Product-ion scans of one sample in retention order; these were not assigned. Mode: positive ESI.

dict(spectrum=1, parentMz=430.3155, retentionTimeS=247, peakList=[(89.0246, 36), (95.0866, 43), (125.0939, 46), (155.0717, 100), (161.8165, 34), (169.0833, 39), (195.1208, 34), (217.0669, 37), (227.1264, 71), (228.1296, 36), (261.1397, 40), (329.1822, 43), (360.2629, 34), (410.2179, 34), (413.2193, 81), (414.1762, 53), (414.6911, 50), (430.3171, 70)])

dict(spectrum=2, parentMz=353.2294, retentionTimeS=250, peakList=[(124.1192, 20), (130.0524, 26), (161.1332, 19), (165.1623, 29), (171.1169, 16), (188.0725, 19), (210.1485, 20), (213.1617, 26), (221.0458, 23), (227.0642, 16), (234.0857, 22), (264.0847, 24), (299.2310, 25), (319.1393, 18), (335.2401, 34), (337.2303, 17), (351.2026, 23), (353.2345, 100)])

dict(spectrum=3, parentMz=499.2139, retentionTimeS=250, peakList=[(127.1167, 21), (145.1037, 27), (167.1157, 24), (210.1197, 21), (236.0551, 25), (249.2065, 31), (271.2197, 21), (307.6747, 33), (355.2154, 27), (373.0637, 27), (381.2200, 24), (394.2701, 27), (453.2172, 23), (480.5036, 27), (481.2766, 33), (492.0796, 23), (497.3185, 35), (499.2153, 100)])

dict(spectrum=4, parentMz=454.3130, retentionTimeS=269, peakList=[(97.0637, 24), (121.1002, 26), (142.9406, 22), (159.1144, 29), (171.1010, 23), (183.1318, 32), (189.0129, 31), (213.1178, 22), (277.1384, 25), (300.8830, 22), (301.0938, 25), (313.1900, 21), (330.1145, 23), (359.1555, 24), (391.2661, 21), (397.2131, 24), (452.2278, 24), (454.3098, 100)])

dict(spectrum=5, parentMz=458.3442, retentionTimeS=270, peakList=[(145.0339, 17), (181.0867, 19), (189.1279, 16), (217.0313, 17), (255.1165, 19), (299.0997, 19), (300.1580, 17), (321.6519, 23), (324.8923, 20), (325.2155, 16), (328.0805, 18), (330.1687, 19), (336.0934, 16), (356.3155, 17), (433.7748, 19), (440.2500, 18), (448.1264, 17), (458.3463, 100)])

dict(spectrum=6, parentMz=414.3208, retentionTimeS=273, peakList=[(85.0283, 12), (94.0285, 13), (109.1014, 9), (123.1140, 11), (133.1043, 12), (173.0832, 22), (217.1110, 19), (217.2019, 11), (237.0936, 11), (242.2050, 9), (285.1246, 14), (356.1622, 13), (379.2547, 10), (395.2279, 13), (396.0083, 11), (411.2876, 11), (412.3072, 15), (414.3221, 100)])

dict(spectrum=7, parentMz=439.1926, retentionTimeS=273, peakList=[(95.0866, 17), (141.0520, 15), (193.1204, 16), (195.0653, 16), (213.0804, 13), (231.1064, 14), (268.1458, 17), (282.1208, 16), (291.0750, 13), (319.2819, 13), (324.2186, 14), (387.2279, 17), (394.2902, 16), (402.3185, 14), (437.2127, 16), (437.2515, 21), (437.2933, 13), (439.1933, 100)])

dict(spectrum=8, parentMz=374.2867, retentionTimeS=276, peakList=[(113.0590, 100), (113.0871, 13), (129.0639, 9), (180.0029, 10), (201.1273, 10), (234.2011, 10), (245.1359, 12), (264.1815, 10), (271.0160, 9), (298.8655, 10), (326.0923, 12), (330.1289, 13), (340.2242, 9), (354.2022, 15), (355.2524, 12), (355.2900, 10), (372.2632, 11), (374.2869, 16)])

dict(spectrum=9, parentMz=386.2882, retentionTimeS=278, peakList=[(85.0158, 22), (93.0679, 27), (95.0883, 24), (125.0905, 30), (146.0575, 28), (175.0729, 23), (185.1207, 22), (213.1062, 20), (233.0871, 19), (237.1207, 18), (251.0171, 22), (270.1971, 21), (271.1538, 19), (337.1019, 19), (341.2315, 21), (348.2123, 22), (350.8521, 17), (386.2897, 100)])

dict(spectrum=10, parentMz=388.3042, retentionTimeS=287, peakList=[(79.0554, 18), (95.1194, 20), (98.0630, 22), (143.1145, 24), (145.0508, 20), (175.0966, 21), (193.1255, 16), (213.0887, 17), (230.0747, 18), (232.2001, 18), (307.1925, 20), (311.2196, 20), (341.1654, 19), (351.2507, 16), (353.2285, 20), (386.2403, 21), (386.2861, 28), (388.3070, 100)])

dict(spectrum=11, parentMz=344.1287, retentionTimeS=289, peakList=[(85.0287, 18), (99.0457, 18), (105.0440, 19), (144.1051, 18), (155.0706, 43), (189.1117, 17), (214.0960, 29), (237.2161, 27), (240.2285, 100), (247.1734, 18), (251.0779, 53), (265.1765, 22), (280.2705, 18), (284.2016, 25), (326.2654, 21), (342.2280, 20), (342.3475, 18), (344.1284, 40)])

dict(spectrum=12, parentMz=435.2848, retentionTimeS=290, peakList=[(95.0826, 12), (109.0971, 10), (121.0389, 9), (121.1047, 9), (122.0951, 8), (139.0541, 10), (164.1707, 11), (165.1187, 10), (243.2068, 8), (266.9922, 11), (276.1647, 8), (310.1631, 8), (337.2008, 8), (339.2481, 9), (403.1013, 9), (417.2680, 18), (420.2611, 12), (435.2867, 100)])

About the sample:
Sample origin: Homo sapiens
Acquired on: maXis
Method: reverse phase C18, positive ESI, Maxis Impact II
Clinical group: healthy
Time: Week 9
Material: skin swab, armpit
Project: Lululemon clothes study
